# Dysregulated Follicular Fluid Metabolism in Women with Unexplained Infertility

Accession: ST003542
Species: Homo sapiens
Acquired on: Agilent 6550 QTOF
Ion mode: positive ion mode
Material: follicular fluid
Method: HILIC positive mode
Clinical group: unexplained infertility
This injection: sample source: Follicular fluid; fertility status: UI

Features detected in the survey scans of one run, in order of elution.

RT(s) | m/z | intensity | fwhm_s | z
796 | 193.052 | 1.7e3 | 50 | -
796 | 339.032 | 1.6e3 | 106 | -
796 | 138.026 | 1.6e3 | 101 | -
796 | 281.029 | 1.6e3 | 35 | -
796 | 549.301 | 1.6e3 | 71 | -
796 | 326.938 | 1.5e3 | 23 | -
796 | 137.007 | 1.5e3 | 26 | -
796 | 507.289 | 1.5e3 | 88 | -
796 | 278.101 | 1.5e3 | 87 | -
796 | 206.065 | 1.2e3 | 32 | -
796 | 396.178 | 1.2e3 | 32 | -
801 | 266.105 | 9.2e3 | 367 | 1
801 | 289.119 | 8.4e3 | 554 | 1
801 | 437.203 | 7.4e3 | 252 | -
801 | 332.882 | 3.5e3 | 237 | -
801 | 169.034 | 3.2e3 | 30 | -
801 | 158.116 | 3.1e3 | 58 | -
801 | 335.099 | 3.1e3 | 18 | -
801 | 132.100 | 2.5e3 | 40 | -
801 | 205.085 | 2.5e3 | 83 | -
801 | 267.133 | 2.1e3 | 182 | -
801 | 495.288 | 1.8e3 | 53 | -
801 | 362.998 | 1.8e3 | 23 | -
801 | 135.049 | 1.7e3 | 188 | -
801 | 466.232 | 1.6e3 | 106 | -
801 | 347.021 | 1.5e3 | 26 | -
801 | 131.161 | 1.5e3 | 499 | -
801 | 446.896 | 1.5e3 | 26 | -
801 | 276.970 | 1.5e3 | 105 | -
801 | 399.207 | 1.4e3 | 230 | -
801 | 383.196 | 1.4e3 | 106 | -
801 | 187.075 | 1.3e3 | 52 | -
801 | 566.325 | 1.2e3 | 26 | -
805 | 454.118 | 7.4e3 | 44 | -
805 | 310.973 | 6.3e3 | 39 | -
805 | 362.171 | 5.6e3 | 508 | -
805 | 406.152 | 4.3e3 | 269 | -
805 | 432.149 | 3.9e3 | 58 | 1
805 | 411.107 | 2.9e3 | 277 | -
805 | 231.094 | 2.1e3 | 23 | -
805 | 490.229 | 1.8e3 | 305 | -
805 | 480.279 | 1.6e3 | 52 | -
805 | 463.101 | 1.6e3 | 21 | -
805 | 332.954 | 1.5e3 | 21 | -
805 | 320.076 | 1.3e3 | 26 | -
810 | 348.155 | 6.5e3 | 392 | -
810 | 598.958 | 4.6e3 | 39 | -
810 | 426.218 | 4.6e3 | 321 | -
810 | 382.198 | 3.3e3 | 404 | -
810 | 304.080 | 2.9e3 | 115 | -
810 | 308.131 | 2.4e3 | 38 | -
810 | 392.200 | 2.3e3 | 400 | -
810 | 401.182 | 2.1e3 | 317 | -
810 | 246.105 | 2.0e3 | 31 | -
810 | 431.190 | 2.0e3 | 338 | -
810 | 340.122 | 1.8e3 | 26 | -
810 | 533.271 | 1.6e3 | 379 | -
810 | 436.223 | 1.6e3 | 338 | -
810 | 718.916 | 1.5e3 | 43 | -
810 | 622.320 | 1.5e3 | 48 | -
810 | 155.079 | 1.4e3 | 114 | -
810 | 441.242 | 1.4e3 | 168 | -
810 | 349.002 | 1.0e3 | 53 | -
814 | 407.192 | 7.3e3 | 400 | -
814 | 114.064 | 6.9e3 | 30 | -
814 | 330.145 | 6.7e3 | 270 | 1
814 | 335.119 | 4.9e3 | 30 | -
814 | 360.156 | 3.8e3 | 354 | -
814 | 418.076 | 3.6e3 | 102 | -
814 | 299.148 | 2.9e3 | 392 | -
814 | 610.315 | 2.5e3 | 67 | -
814 | 234.093 | 2.2e3 | 93 | -
814 | 331.091 | 2.2e3 | 209 | -
814 | 192.079 | 1.8e3 | 30 | -
814 | 219.092 | 1.7e3 | 40 | -
814 | 449.244 | 1.5e3 | 169 | -
814 | 148.111 | 1.5e3 | 71 | -
814 | 495.146 | 1.5e3 | 43 | -
814 | 253.117 | 1.4e3 | 35 | -
814 | 581.293 | 1.4e3 | 58 | -
814 | 481.276 | 1.0e3 | 52 | -
819 | 353.190 | 5.2e3 | 392 | -
819 | 344.089 | 2.1e3 | 17 | -
819 | 636.334 | 1.9e3 | 213 | -
819 | 303.135 | 1.8e3 | 325 | -
819 | 291.090 | 1.7e3 | 30 | -
819 | 256.092 | 1.7e3 | 17 | -
819 | 341.136 | 1.5e3 | 209 | -
819 | 185.065 | 1.5e3 | 183 | -
819 | 142.087 | 1.5e3 | 54 | -
819 | 264.063 | 1.5e3 | 23 | -
819 | 292.081 | 1.5e3 | 79 | -
819 | 463.237 | 1.3e3 | 215 | -
819 | 154.095 | 1.3e3 | 40 | -
823 | 355.168 | 7.5e3 | 375 | -
823 | 369.073 | 3.8e3 | 26 | -
823 | 422.123 | 3.0e3 | 17 | -
823 | 304.147 | 2.9e3 | 30 | -
823 | 334.140 | 1.9e3 | 192 | -
823 | 325.181 | 1.7e3 | 120 | -
823 | 305.151 | 1.5e3 | 32 | -
823 | 396.927 | 1.4e3 | 76 | -
823 | 146.079 | 1.3e3 | 17 | -
823 | 470.247 | 1.2e3 | 39 | -
823 | 348.121 | 1.1e3 | 45 | -
827 | 279.099 | 6.5e3 | 27 | -
827 | 521.272 | 1.9e3 | 370 | -
827 | 144.101 | 1.9e3 | 199 | -
827 | 341.188 | 1.8e3 | 326 | -
827 | 271.102 | 1.6e3 | 150 | -
827 | 389.182 | 1.0e3 | 88 | -
831 | 119.088 | 5.9e3 | 363 | -
831 | 294.116 | 5.0e3 | 23 | -
831 | 188.106 | 3.1e3 | 27 | -
831 | 121.035 | 2.7e3 | 214 | -
831 | 257.113 | 1.8e3 | 59 | -
831 | 120.079 | 1.6e3 | 53 | -
831 | 150.057 | 1.6e3 | 18 | -
831 | 413.138 | 1.5e3 | 18 | -
831 | 300.117 | 1.1e3 | 35 | -
831 | 122.080 | 1.1e3 | 44 | -
837 | 138.054 | 4.2e3 | 50 | -
837 | 120.045 | 3.3e3 | 41 | -
837 | 226.108 | 3.1e3 | 392 | -
837 | 335.173 | 2.3e3 | 123 | -
837 | 736.716 | 1.9e3 | 169 | -
837 | 169.095 | 1.6e3 | 165 | -
837 | 173.076 | 1.5e3 | 45 | -
837 | 172.150 | 1.5e3 | 257 | -
837 | 242.100 | 1.4e3 | 36 | -
837 | 524.797 | 1.1e3 | 27 | -
840 | 252.106 | 5.0e3 | 24 | -
840 | 369.184 | 4.4e3 | 388 | -
840 | 166.085 | 2.9e3 | 73 | -
840 | 616.760 | 2.4e3 | 190 | -
840 | 269.113 | 2.1e3 | 322 | -
840 | 408.198 | 1.8e3 | 240 | -
840 | 341.099 | 1.7e3 | 23 | -
840 | 201.121 | 1.4e3 | 262 | -
840 | 572.793 | 1.2e3 | 61 | -
840 | 113.034 | 1.2e3 | 27 | -
840 | 526.427 | 1.0e3 | 35 | -
840 | 227.116 | 1.0e3 | 39 | -
846 | 347.152 | 6.4e3 | 31 | -
846 | 290.131 | 5.8e3 | 18 | -
846 | 284.886 | 1.5e3 | 49 | -
846 | 314.037 | 1.5e3 | 65 | -
846 | 146.978 | 1.4e3 | 44 | -
849 | 308.089 | 5.9e3 | 44 | -
849 | 216.132 | 2.2e3 | 18 | -
849 | 714.729 | 1.3e3 | 44 | -
849 | 408.229 | 1.2e3 | 54 | -
849 | 172.058 | 1.2e3 | 21 | -
855 | 116.069 | 9.1e3 | 53 | -
855 | 355.072 | 2.4e3 | 22 | -
855 | 273.101 | 2.1e3 | 32 | -
855 | 600.788 | 1.7e3 | 169 | -
855 | 151.086 | 1.7e3 | 386 | -
855 | 273.121 | 1.5e3 | 112 | -
855 | 104.069 | 1.4e3 | 23 | -
855 | 370.982 | 1.4e3 | 53 | -
855 | 218.050 | 1.2e3 | 61 | -
855 | 319.164 | 1.1e3 | 77 | -
858 | 137.082 | 3.4e3 | 35 | -
858 | 136.039 | 2.1e3 | 131 | -
858 | 103.954 | 2.0e3 | 162 | -
858 | 147.049 | 1.7e3 | 74 | -
858 | 198.078 | 1.7e3 | 35 | -
858 | 155.048 | 1.4e3 | 79 | -
858 | 185.136 | 1.3e3 | 160 | -
858 | 260.110 | 1.3e3 | 36 | -
858 | 576.921 | 1.2e3 | 45 | -
858 | 216.085 | 1.1e3 | 17 | -
864 | 226.070 | 7.3e3 | 26 | -
864 | 246.094 | 5.9e3 | 20 | -
864 | 100.075 | 3.0e3 | 22 | -
864 | 332.093 | 2.9e3 | 44 | -
864 | 228.087 | 1.8e3 | 20 | -
864 | 233.111 | 1.7e3 | 17 | -
864 | 208.060 | 1.7e3 | 54 | -
864 | 594.776 | 1.7e3 | 56 | -
864 | 152.049 | 1.6e3 | 66 | -
864 | 314.122 | 1.3e3 | 22 | -
864 | 268.113 | 1.2e3 | 103 | -
864 | 720.742 | 1.2e3 | 26 | -
867 | 333.182 | 1.8e3 | 115 | -
867 | 192.072 | 1.4e3 | 39 | -
872 | 258.107 | 2.8e3 | 40 | -
872 | 101.070 | 2.6e3 | 33 | -
872 | 127.048 | 1.3e3 | 38 | -
875 | 305.144 | 7.9e3 | 22 | 1
875 | 259.090 | 6.2e3 | 25 | 1
875 | 435.224 | 3.6e3 | 409 | -
875 | 320.080 | 3.6e3 | 34 | -
875 | 222.077 | 3.5e3 | 50 | -
875 | 259.108 | 3.4e3 | 241 | -
875 | 202.069 | 3.3e3 | 37 | -
875 | 394.203 | 3.0e3 | 341 | -
875 | 241.081 | 2.3e3 | 22 | -
875 | 168.065 | 2.1e3 | 22 | -
